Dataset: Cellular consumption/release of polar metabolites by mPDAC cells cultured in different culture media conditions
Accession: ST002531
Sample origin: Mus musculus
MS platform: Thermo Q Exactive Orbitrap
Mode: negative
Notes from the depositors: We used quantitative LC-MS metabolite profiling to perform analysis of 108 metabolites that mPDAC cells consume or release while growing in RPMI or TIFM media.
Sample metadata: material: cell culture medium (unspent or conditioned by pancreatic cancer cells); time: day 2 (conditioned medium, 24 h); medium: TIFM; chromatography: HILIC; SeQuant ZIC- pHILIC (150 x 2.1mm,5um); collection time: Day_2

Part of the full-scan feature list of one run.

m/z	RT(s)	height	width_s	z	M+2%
233.926	659	7.8e4	11	-	-
116.929	659	7.6e4	15	-	-
234.923	659	5.5e4	10	-	-
209.936	659	5.0e4	8	-	-
166.959	659	4.7e4	17	-	-
122.969	659	4.0e4	17	-	-
398.975	659	3.9e4	11	-	-
184.970	659	3.8e4	13	-	-
292.894	659	3.5e4	6	-	-
91.031	659	3.3e4	38	-	-
411.093	659	3.2e4	14	-	-
288.911	659	2.9e4	8	-	-
300.979	659	2.7e4	7	-	-
553.690	659	2.5e4	7	-	-
194.907	660	1.9e5	18	-	-
210.933	660	1.5e5	11	-	-
286.914	660	6.6e4	10	-	-
263.099	660	5.4e4	12	-	-
277.966	660	4.7e4	13	-	-
90.972	660	4.1e4	23	-	-
261.000	660	3.9e4	12	-	-
236.955	660	3.9e4	17	-	-
237.952	660	3.6e4	14	-	-
269.015	660	2.4e4	8	-	-
80.917	660	2.2e4	26	-	-
147.050	661	8.8e4	8	-	-
313.933	661	7.5e4	12	-	-
115.005	661	6.5e4	12	-	-
263.146	661	4.0e4	11	-	-
142.918	661	3.3e4	32	-	-
195.907	661	3.0e4	14	-	-
238.130	661	3.0e4	31	-	-
78.919	661	2.7e4	13	-	-
134.974	661	2.3e4	11	-	-
185.078	661	2.1e4	11	-	-
254.884	663	8.3e4	14	-	-
249.028	663	4.3e4	11	-	-
340.997	663	2.7e4	13	-	-
248.204	663	2.6e4	6	-	-
298.916	663	2.2e4	13	-	-
